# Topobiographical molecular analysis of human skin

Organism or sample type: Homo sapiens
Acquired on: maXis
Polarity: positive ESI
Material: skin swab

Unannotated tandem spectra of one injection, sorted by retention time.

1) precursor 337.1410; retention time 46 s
mz <- c(110.0737, 132.1060, 195.0248, 200.8850, 226.1526, 249.1626, 261.1221, 271.9629, 272.1722, 326.2053)
intensity <- c(27, 29, 26, 27, 46, 100, 29, 28, 40, 28)

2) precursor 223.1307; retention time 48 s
mz <- c(91.0508, 103.0541, 118.0629, 120.0808, 121.0844, 123.0794, 149.0956, 171.0395, 189.1311, 205.1019)
intensity <- c(11, 32, 10, 100, 21, 11, 20, 11, 10, 19)

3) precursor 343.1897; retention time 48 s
mz <- c(105.0333, 106.0361, 163.0749, 164.0786, 272.1755, 275.1163, 285.1957, 312.0773, 340.1950, 340.7029)
intensity <- c(64, 13, 100, 12, 18, 9, 8, 9, 8, 29)

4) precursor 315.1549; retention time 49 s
mz <- c(105.0321, 106.0354, 148.8966, 149.0595, 157.0848, 184.1416, 199.0603, 201.1725, 211.0044, 211.1546)
intensity <- c(38, 12, 6, 100, 6, 7, 6, 6, 7, 8)

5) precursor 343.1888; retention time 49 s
mz <- c(105.0334, 106.0355, 107.0384, 163.0753, 164.0788, 165.0816, 185.1628, 263.0435, 340.6971, 341.2073)
intensity <- c(35, 6, 5, 100, 30, 7, 7, 5, 13, 5)

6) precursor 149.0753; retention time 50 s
mz <- c(93.0670, 102.9465, 105.0340, 106.0430, 113.0535, 130.0188, 131.0159, 132.0000, 133.0193, 147.0850)
intensity <- c(14, 17, 100, 16, 14, 14, 15, 24, 19, 16)

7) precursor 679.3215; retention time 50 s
mz <- c(105.0408, 165.0833, 198.9705, 273.1313, 320.1080, 337.1040, 338.1073, 365.1352, 366.1372, 367.1418)
intensity <- c(4, 5, 4, 4, 4, 52, 13, 100, 34, 7)

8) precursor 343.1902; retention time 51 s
mz <- c(105.0335, 137.0299, 157.0815, 162.8456, 163.0754, 164.0791, 340.2061, 341.2667)
intensity <- c(34, 3, 4, 4, 100, 13, 3, 5)

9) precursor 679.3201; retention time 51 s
mz <- c(225.0660, 316.1295, 337.1049, 338.1064, 339.1094, 365.1359, 366.1392, 367.1364, 545.1152, 611.7390)
intensity <- c(4, 4, 35, 10, 6, 100, 23, 6, 4, 4)

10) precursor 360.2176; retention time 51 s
mz <- c(104.8637, 105.0335, 162.9506, 163.0753, 164.0798, 175.1146, 221.1228, 258.1525, 343.1534, 344.6873)
intensity <- c(4, 41, 4, 100, 18, 4, 4, 4, 4, 4)

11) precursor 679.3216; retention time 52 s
mz <- c(337.1058, 338.1112, 339.1179, 340.1218, 365.1360, 366.1404, 367.1389, 423.7849, 566.2607, 574.5704)
intensity <- c(53, 17, 7, 5, 100, 40, 7, 5, 5, 5)

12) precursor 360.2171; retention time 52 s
mz <- c(96.0988, 105.0340, 106.0369, 163.0754, 164.0789, 265.0111)
intensity <- c(3, 29, 7, 100, 12, 3)

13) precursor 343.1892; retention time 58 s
mz <- c(105.0334, 106.0357, 157.0839, 158.0956, 163.0755, 164.0774, 183.0990, 226.0799, 241.1010, 340.1288)
intensity <- c(51, 9, 8, 4, 100, 10, 4, 4, 4, 5)

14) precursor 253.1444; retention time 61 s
mz <- c(120.0808, 122.0889, 138.0815, 163.0743, 166.0866, 167.0905, 195.9144, 207.1152, 235.1092, 251.1284)
intensity <- c(38, 10, 12, 22, 100, 10, 11, 43, 19, 15)

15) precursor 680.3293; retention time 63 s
mz <- c(337.1048, 338.1052, 341.0058, 341.0315, 350.2387, 365.1366, 366.1409, 367.1419, 437.4610, 475.0626)
intensity <- c(47, 13, 3, 3, 4, 100, 27, 10, 4, 4)

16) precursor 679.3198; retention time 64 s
mz <- c(243.0964, 337.1040, 338.1122, 339.1115, 365.1351, 365.1945, 366.1371, 367.1436, 639.1033, 657.6214)
intensity <- c(4, 65, 19, 6, 100, 3, 23, 4, 3, 4)

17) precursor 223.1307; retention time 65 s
mz <- c(103.0537, 120.0803, 121.0831, 141.9583, 165.0668, 166.0863, 167.0892, 177.1013, 178.1013, 202.9982)
intensity <- c(14, 100, 12, 9, 7, 73, 14, 27, 7, 9)

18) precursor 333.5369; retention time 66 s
mz <- c(105.0331, 110.0722, 129.1068, 144.0673, 149.0593, 150.0637, 315.1185, 316.1264, 327.8375, 328.1652)
intensity <- c(22, 7, 5, 5, 100, 20, 13, 9, 5, 5)

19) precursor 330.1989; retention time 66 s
mz <- c(105.0338, 106.0340, 129.1022, 149.0591, 149.1028, 150.0629, 160.0565, 199.0687, 215.0203, 313.6667)
intensity <- c(36, 10, 6, 100, 6, 10, 6, 6, 6, 7)

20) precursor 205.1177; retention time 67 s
mz <- c(115.0544, 117.0564, 118.0646, 130.0642, 143.0730, 144.0820, 146.0592, 159.1005, 188.0716, 189.0720)
intensity <- c(24, 21, 32, 19, 27, 8, 39, 14, 100, 10)

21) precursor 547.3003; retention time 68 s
mz <- c(118.0662, 132.0811, 143.0699, 144.0791, 146.0597, 170.0596, 188.0694, 205.0979, 206.0992, 337.1042)
intensity <- c(13, 6, 6, 12, 43, 6, 79, 100, 21, 16)

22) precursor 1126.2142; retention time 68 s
mz <- c(118.0620, 146.0587, 188.0709, 189.0726, 205.0966, 206.0987, 207.1036, 789.9830, 922.0115, 923.0123)
intensity <- c(6, 12, 100, 14, 95, 17, 7, 7, 56, 7)

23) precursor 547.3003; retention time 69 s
mz <- c(118.0640, 130.0676, 144.0801, 146.0602, 159.0894, 188.0706, 189.0748, 205.0969, 206.0990, 337.1048)
intensity <- c(15, 7, 16, 48, 10, 72, 13, 100, 20, 10)

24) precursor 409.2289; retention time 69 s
mz <- c(118.0625, 142.0651, 143.0714, 144.0819, 146.0595, 159.0881, 188.0697, 189.0753, 205.0975, 206.1005)
intensity <- c(20, 7, 16, 14, 41, 11, 63, 16, 100, 12)

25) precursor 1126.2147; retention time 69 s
mz <- c(144.0795, 146.0592, 147.0609, 188.0714, 189.0727, 205.0970, 206.1011, 789.9937, 922.0123, 923.0117)
intensity <- c(6, 34, 6, 78, 15, 100, 20, 7, 34, 15)

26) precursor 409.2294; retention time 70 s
mz <- c(118.0647, 132.0801, 143.0723, 144.0814, 146.0597, 147.0627, 159.0974, 188.0688, 205.0974, 206.0991)
intensity <- c(31, 29, 14, 17, 100, 10, 22, 97, 82, 15)

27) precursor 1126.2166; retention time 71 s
mz <- c(144.0793, 146.0611, 188.0700, 189.0748, 205.0970, 206.1008, 207.0979, 566.9515, 922.0073, 923.0134)
intensity <- c(8, 20, 100, 15, 78, 14, 8, 7, 53, 14)

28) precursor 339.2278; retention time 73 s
mz <- c(118.0648, 132.0778, 144.0820, 146.0592, 188.0703, 205.0965, 206.1004, 207.1037, 276.1371, 337.1044)
intensity <- c(16, 8, 8, 13, 30, 30, 8, 8, 13, 100)

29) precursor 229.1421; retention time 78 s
mz <- c(105.0334, 116.0696, 118.0868, 119.0908, 138.0948, 149.0559, 150.0619, 183.1131, 184.1152, 211.1063)
intensity <- c(6, 8, 34, 6, 5, 11, 5, 100, 13, 8)

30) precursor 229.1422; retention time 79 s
mz <- c(105.0322, 116.0732, 118.0861, 138.0922, 155.1206, 183.1124, 184.1158, 185.1629, 211.1062)
intensity <- c(4, 4, 43, 5, 9, 100, 10, 3, 9)

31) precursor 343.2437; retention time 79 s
mz <- c(105.0331, 136.0755, 163.0756, 164.0795, 181.0789, 183.0479, 183.0985, 184.0992, 190.9455, 266.0801)
intensity <- c(54, 9, 87, 17, 5, 5, 100, 9, 5, 5)

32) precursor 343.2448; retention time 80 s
mz <- c(105.0326, 106.0363, 136.0728, 137.0810, 163.0754, 164.0797, 183.0992, 184.1023, 186.1165, 327.2116)
intensity <- c(27, 6, 5, 3, 85, 12, 100, 10, 3, 4)

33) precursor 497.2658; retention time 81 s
mz <- c(106.0376, 160.9836, 271.1176, 297.1299, 335.1642, 337.1034, 338.1072, 339.1076, 365.1351, 390.1295)
intensity <- c(11, 7, 7, 8, 7, 100, 27, 8, 8, 7)

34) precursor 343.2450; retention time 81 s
mz <- c(105.0341, 106.0349, 136.0801, 163.0754, 164.0785, 183.0985, 184.1024, 273.1151, 305.0960, 327.0787)
intensity <- c(38, 7, 5, 52, 13, 100, 5, 4, 4, 5)

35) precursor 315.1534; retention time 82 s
mz <- c(105.0329, 106.0372, 116.0689, 149.0591, 150.0601, 158.0833, 171.0812, 173.1291, 183.0991, 261.0966)
intensity <- c(52, 5, 6, 100, 15, 5, 5, 5, 5, 5)

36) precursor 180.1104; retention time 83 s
mz <- c(97.9707, 137.0613, 138.0838, 141.9600, 143.1051, 151.0416, 155.1175, 159.9648, 166.0759, 171.0851)
intensity <- c(71, 89, 73, 75, 67, 53, 51, 60, 53, 100)

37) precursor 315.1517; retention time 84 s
mz <- c(105.0336, 106.0355, 149.0590, 150.0624, 157.0838, 191.0526, 204.0363, 235.0792, 267.1124, 281.2541)
intensity <- c(44, 8, 100, 17, 6, 5, 5, 5, 5, 5)

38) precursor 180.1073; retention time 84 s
mz <- c(97.9710, 118.9394, 125.0994, 141.9556, 143.1052, 155.0690, 161.9815, 163.1552, 171.0840, 173.0527)
intensity <- c(50, 48, 75, 75, 100, 56, 52, 50, 81, 54)

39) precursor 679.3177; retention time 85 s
mz <- c(218.0954, 253.0255, 337.1033, 338.1049, 360.9875, 365.1377, 366.1398, 367.1511, 413.0970, 564.1384)
intensity <- c(5, 4, 32, 10, 5, 100, 28, 12, 5, 5)

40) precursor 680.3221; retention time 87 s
mz <- c(243.1050, 337.1051, 338.1109, 365.1360, 366.1381, 367.1472, 368.0250)
intensity <- c(4, 61, 18, 100, 32, 9, 3)

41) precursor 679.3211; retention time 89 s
mz <- c(227.0586, 337.1053, 338.1118, 356.9945, 365.1356, 366.1377, 367.1403, 413.2060, 482.4929, 671.2638)
intensity <- c(4, 50, 9, 5, 100, 26, 6, 5, 5, 5)

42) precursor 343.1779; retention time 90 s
mz <- c(105.0337, 106.0363, 110.0737, 143.1097, 158.0857, 163.0757, 164.0781, 165.0772, 183.1013, 247.0492)
intensity <- c(78, 18, 6, 6, 7, 100, 21, 6, 19, 8)

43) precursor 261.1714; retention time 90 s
mz <- c(130.0510, 132.0799, 132.1024, 133.1040, 144.0815, 148.0585, 198.1139, 244.1178, 245.0934, 246.0967)
intensity <- c(22, 15, 100, 31, 20, 14, 43, 41, 52, 15)

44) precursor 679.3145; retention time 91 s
mz <- c(290.9560, 337.1016, 338.1046, 339.1289, 365.1362, 366.1418, 367.1422, 367.2360, 384.1991, 616.2369)
intensity <- c(4, 56, 17, 8, 100, 22, 7, 5, 5, 5)

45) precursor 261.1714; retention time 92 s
mz <- c(116.9675, 130.0496, 132.1024, 198.1110, 200.1165, 218.0455, 238.9451, 244.1163, 245.0916, 245.1254)
intensity <- c(8, 16, 100, 22, 10, 8, 8, 30, 17, 8)

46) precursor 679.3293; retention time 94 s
mz <- c(150.0049, 337.1048, 338.1061, 365.1360, 366.1373, 425.2675, 494.1353, 505.5185, 639.6314, 656.5615)
intensity <- c(6, 69, 16, 100, 48, 6, 6, 6, 7, 8)

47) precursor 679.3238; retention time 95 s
mz <- c(164.0758, 224.9872, 337.1048, 338.1097, 357.4190, 365.1356, 365.9110, 366.1394, 367.1442, 669.6061)
intensity <- c(7, 6, 80, 9, 7, 100, 7, 43, 10, 6)

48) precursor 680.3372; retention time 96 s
mz <- c(174.0270, 294.0228, 337.1057, 338.1089, 339.1137, 365.1365, 366.1397, 367.1503, 407.0977, 550.5034)
intensity <- c(6, 6, 57, 16, 10, 100, 44, 9, 6, 6)

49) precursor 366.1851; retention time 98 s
mz <- c(165.9965, 192.9700, 200.0292, 205.0031, 209.0800, 234.0347, 243.0972, 258.9547, 287.0587, 364.1585)
intensity <- c(85, 77, 92, 81, 77, 77, 92, 100, 85, 92)

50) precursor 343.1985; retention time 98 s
mz <- c(105.0347, 106.0359, 133.0834, 163.0759, 164.0782, 243.0343, 250.0738, 266.9596, 283.0232, 287.0687)
intensity <- c(57, 9, 5, 100, 15, 6, 6, 5, 5, 7)

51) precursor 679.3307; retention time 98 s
mz <- c(134.9778, 204.0703, 237.9961, 337.1029, 338.1077, 364.9530, 365.1357, 366.1386, 367.1465, 483.0386)
intensity <- c(5, 4, 4, 52, 9, 5, 100, 27, 6, 5)

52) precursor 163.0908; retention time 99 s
mz <- c(105.0102, 105.0342, 105.0713, 112.9921, 116.9658, 121.0956, 122.0426, 127.0434, 141.0454, 146.0740)
intensity <- c(10, 100, 12, 10, 11, 9, 12, 13, 9, 12)

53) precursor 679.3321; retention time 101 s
mz <- c(206.0577, 293.0519, 337.1049, 338.1066, 355.1223, 365.1338, 366.1390, 444.1354, 522.4749, 584.9581)
intensity <- c(3, 3, 45, 7, 3, 100, 28, 4, 4, 3)

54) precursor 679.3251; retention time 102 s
mz <- c(86.0909, 288.0836, 337.1067, 338.1061, 339.1100, 365.1347, 366.1396, 368.1048, 405.0144, 618.7412)
intensity <- c(4, 4, 49, 10, 7, 100, 26, 4, 4, 4)

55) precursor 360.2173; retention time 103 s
mz <- c(105.0329, 115.0856, 163.0742, 164.0808, 221.1186, 225.9963, 233.0790, 275.0602, 341.0682, 343.1548)
intensity <- c(62, 6, 100, 13, 5, 5, 5, 5, 5, 12)

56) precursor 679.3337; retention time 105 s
mz <- c(273.1247, 279.0811, 321.9211, 337.1053, 338.1049, 346.0764, 365.1348, 366.1379, 367.1427, 557.0067)
intensity <- c(5, 4, 4, 71, 15, 4, 100, 33, 10, 6)

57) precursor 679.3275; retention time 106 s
mz <- c(198.1218, 217.9427, 337.1049, 338.1057, 365.1347, 366.1380, 410.6801, 453.9435, 507.0844, 636.2821)
intensity <- c(4, 4, 82, 13, 100, 24, 4, 4, 5, 4)

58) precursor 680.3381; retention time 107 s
mz <- c(309.0849, 311.0630, 337.1056, 338.1083, 339.1076, 341.1783, 365.1346, 366.1398, 367.1456, 678.3121)
intensity <- c(5, 5, 60, 25, 6, 7, 100, 33, 8, 6)

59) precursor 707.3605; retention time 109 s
mz <- c(113.0703, 269.9991, 339.1395, 365.1356, 366.1374, 367.1404, 420.0560, 477.8572, 545.0452, 693.0568)
intensity <- c(7, 7, 8, 100, 34, 11, 8, 8, 8, 7)

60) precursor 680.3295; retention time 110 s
mz <- c(236.1228, 258.0980, 337.1038, 338.1071, 365.1372, 366.1376, 367.1383, 429.0272, 612.6044, 674.3062)
intensity <- c(4, 4, 55, 9, 100, 32, 10, 4, 4, 5)
